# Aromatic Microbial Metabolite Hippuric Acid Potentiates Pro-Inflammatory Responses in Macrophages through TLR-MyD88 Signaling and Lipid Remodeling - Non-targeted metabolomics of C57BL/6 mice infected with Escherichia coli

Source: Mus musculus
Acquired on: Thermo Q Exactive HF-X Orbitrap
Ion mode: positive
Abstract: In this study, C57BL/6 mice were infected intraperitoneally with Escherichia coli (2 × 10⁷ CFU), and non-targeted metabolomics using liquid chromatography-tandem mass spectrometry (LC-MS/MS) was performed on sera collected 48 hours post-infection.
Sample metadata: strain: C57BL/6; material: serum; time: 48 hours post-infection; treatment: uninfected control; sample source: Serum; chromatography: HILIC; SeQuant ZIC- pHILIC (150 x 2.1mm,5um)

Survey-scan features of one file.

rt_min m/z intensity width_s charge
7.37 233.1500 3.5e5 9 -
7.37 155.0706 3.5e5 46 -
7.37 64.0160 3.3e5 16 -
7.39 327.1588 3.9e6 11 1
7.39 75.0758 3.4e6 7 -
7.39 250.1401 1.1e6 6 -
7.39 333.1726 6.0e5 13 -
7.39 147.0477 5.7e5 7 -
7.39 229.1438 5.2e5 12 -
7.39 166.0727 4.0e5 15 -
7.39 302.1601 3.4e5 9 -
7.41 90.0552 6.9e6 7 -
7.41 116.0737 5.7e6 12 -
7.41 116.0749 2.6e6 9 -
7.41 248.1245 2.6e6 7 -
7.41 116.0757 2.1e6 8 -
7.41 194.0485 1.3e6 22 -
7.41 121.0877 9.7e5 15 -
7.41 282.1469 8.1e5 7 -
7.41 198.0894 6.2e5 13 -
7.41 262.1290 5.3e5 8 -
7.41 134.0581 5.1e5 7 -
7.41 124.0888 5.0e5 6 -
7.43 231.1344 2.6e6 11 -
7.43 116.4353 7.9e5 10 -
7.43 203.1394 7.8e5 10 -
7.43 115.7081 7.2e5 11 -
7.44 132.1022 6.7e6 4 -
7.44 120.0810 1.3e6 8 -
7.44 237.1481 1.1e6 9 -
7.44 183.0438 4.7e5 10 -
7.44 98.0603 4.5e5 17 -
7.44 123.1170 3.9e5 8 -
7.44 224.0590 3.5e5 9 -
7.46 121.0814 5.2e6 15 -
7.46 157.0975 7.6e5 17 -
7.48 116.0669 2.8e6 7 -
7.48 116.0607 2.3e6 13 -
7.48 116.0806 2.2e6 7 -
7.48 172.1700 4.7e5 18 -
7.48 287.0444 4.1e5 15 -
7.50 116.0732 6.4e6 11 -
7.50 88.0759 3.8e6 17 -
7.50 190.1441 6.5e5 11 -
7.50 329.0055 5.7e5 16 -
7.50 552.0606 4.1e5 13 -
7.52 273.1084 2.2e6 8 1
7.52 326.0874 1.0e6 7 -
7.52 177.0438 7.1e5 18 -
7.52 113.0349 6.0e5 12 -
7.52 202.0826 4.2e5 7 -
7.52 721.0561 4.0e5 20 -
7.54 290.1601 1.7e6 9 1
7.54 707.0767 4.7e5 20 -
7.56 713.0679 4.9e6 20 -
7.56 711.0710 3.8e6 20 -
7.56 715.0650 3.4e6 19 -
7.56 153.0410 1.9e6 8 -
7.56 285.0833 1.7e6 7 1
7.56 338.0506 8.5e5 19 -
7.56 343.1615 7.3e5 8 -
7.56 285.0474 6.5e5 19 -
7.58 135.1019 7.2e6 119 -
7.58 160.1336 3.3e6 4 -
7.58 717.0621 2.3e6 16 -
7.58 179.0409 7.7e5 15 -
7.58 155.0107 6.9e5 7 -
7.58 210.0613 5.0e5 15 -
7.58 193.9983 3.7e5 16 -
7.58 119.0859 3.7e5 12 -
7.58 348.1771 3.5e5 8 -
7.58 132.0659 3.4e5 6 -
7.59 146.0815 6.3e6 11 1
7.59 283.0505 4.1e5 10 -
7.61 340.0477 7.7e5 16 -
7.61 336.0535 4.0e5 20 -
7.61 342.0446 3.6e5 9 -
7.61 712.0678 3.4e5 17 -
7.63 709.0740 2.1e6 17 -
7.63 279.1013 1.3e6 11 -
7.63 719.0591 8.9e5 19 -
7.63 714.0651 3.8e5 18 -
7.65 212.1021 9.9e5 6 -
7.67 143.0819 6.2e6 12 -
7.67 162.1289 3.5e6 7 -
7.67 171.1615 1.1e6 11 -
7.67 171.1870 1.1e6 4 -
7.67 127.0393 7.6e5 7 -
7.67 302.0713 6.7e5 4 -
7.67 104.1073 5.2e5 6 -
7.69 171.1646 4.6e6 7 -
7.69 224.1286 4.5e6 103 -
7.69 198.0977 2.8e6 7 -
7.69 85.0286 2.2e6 11 -
7.69 180.0870 2.0e6 7 -
7.69 95.0606 4.1e5 4 -
7.71 162.1179 5.9e6 12 -
7.71 162.0957 5.1e6 11 -
7.71 162.1004 3.4e6 10 -
7.71 162.1231 2.3e6 9 -
7.71 162.1261 2.2e6 11 -
7.71 171.1749 2.1e6 7 -
7.71 170.0393 1.9e6 8 -
7.71 171.1561 1.2e6 13 -
7.71 378.1398 9.2e5 9 -
7.71 357.0931 8.5e5 6 -
7.71 147.0768 8.4e5 10 -
7.71 60.0810 7.3e5 11 -
7.71 171.1832 7.1e5 11 -
7.71 202.0715 6.0e5 9 -
7.73 84.0810 2.1e6 9 -
7.73 58.0646 1.6e6 15 -
7.73 203.0531 1.2e6 8 -
7.73 191.0180 1.1e6 7 -
7.73 170.5199 6.7e5 10 -
7.73 217.1551 5.3e5 16 -
7.73 126.1029 4.4e5 6 -
7.74 192.0660 3.1e6 7 -
7.74 162.7146 1.8e6 9 -
7.74 111.1481 1.5e6 13 -
7.74 337.0644 1.2e6 6 -
7.74 64.1028 7.9e5 7 -
7.74 59.0730 7.8e5 11 -
7.74 330.1707 4.3e5 12 -
7.76 163.1099 7.4e6 13 1
7.76 247.1293 6.3e6 9 1
7.76 103.0393 5.4e6 13 -
7.76 170.1631 5.2e6 12 -
7.76 102.0916 4.8e6 15 -
7.76 58.0653 3.1e6 9 -
7.76 161.5143 1.8e6 10 -
7.76 191.0581 1.4e6 8 -
7.76 260.1245 1.2e6 9 -
7.76 160.1291 1.2e6 18 -
7.76 155.1070 7.5e5 21 -
7.76 190.0503 6.8e5 48 -
7.76 171.8224 6.8e5 10 -
7.76 87.0443 5.6e5 12 -
7.78 162.1295 5.8e6 9 1
7.78 171.1659 4.8e6 7 -
7.78 162.1245 3.5e6 10 -
7.78 171.1877 2.2e6 9 -
7.78 59.0731 1.2e6 3 -
7.78 192.0507 5.3e5 38 -
7.78 189.0873 4.8e5 15 -
7.80 171.1650 5.4e6 11 -
7.80 162.1201 2.8e6 13 -
7.80 172.1664 2.6e6 13 -
7.80 90.0916 1.4e6 18 -
7.80 156.0330 7.2e5 6 -
7.80 256.1758 5.9e5 21 -
7.80 160.1174 5.8e5 11 -
7.82 162.1078 6.4e6 16 1
7.82 162.1215 3.2e6 12 -
7.82 162.1033 2.0e6 7 -
7.82 219.1344 9.8e5 10 -
7.82 171.1581 8.7e5 9 -
7.82 59.0725 6.0e5 15 -
7.84 147.0444 6.9e6 4 -
7.84 58.0654 2.1e6 10 -
7.84 162.1020 1.9e6 12 -
7.84 212.0893 1.5e6 4 -
7.84 101.0600 1.5e6 13 -
7.84 247.0583 1.4e6 9 -
7.84 225.1320 8.0e5 46 -
7.84 327.1590 6.5e5 9 -
7.84 133.0611 3.9e5 11 -
7.86 145.1000 4.8e6 6 -
7.86 182.1010 6.8e5 7 -
7.86 222.1129 6.5e5 80 -
7.86 112.0872 6.4e5 25 -
7.86 256.1661 5.3e5 24 -
7.86 249.1854 4.1e5 35 -
7.86 399.2512 3.4e5 9 -
7.87 144.0660 3.7e6 10 -
7.87 363.1555 2.9e6 9 -
7.87 130.0679 2.3e6 7 -
7.87 204.0637 1.7e6 10 -
7.87 117.0913 5.5e5 10 -
7.87 226.1079 5.3e5 4 -
7.87 107.0493 5.2e5 7 -
7.87 214.1023 4.9e5 19 -
7.87 168.0694 4.8e5 8 -
7.87 346.1616 4.3e5 6 -
7.87 260.0746 4.3e5 6 -
7.87 420.2134 4.0e5 7 -
7.87 357.2139 3.8e5 7 -
7.89 95.0494 4.5e6 9 1
7.89 191.1055 2.6e6 11 -
7.89 118.0654 2.3e6 11 -
7.89 276.1446 1.3e6 9 -
7.89 127.0763 1.2e6 10 -
7.89 137.0601 9.6e5 10 -
7.89 103.0545 8.0e5 8 -
7.89 115.0869 7.2e5 21 -
7.89 84.0446 5.3e5 15 -
7.89 212.1200 4.6e5 17 -
7.91 145.1000 7.2e6 6 -
7.91 174.0853 6.3e6 10 -
7.91 121.0651 2.1e6 10 -
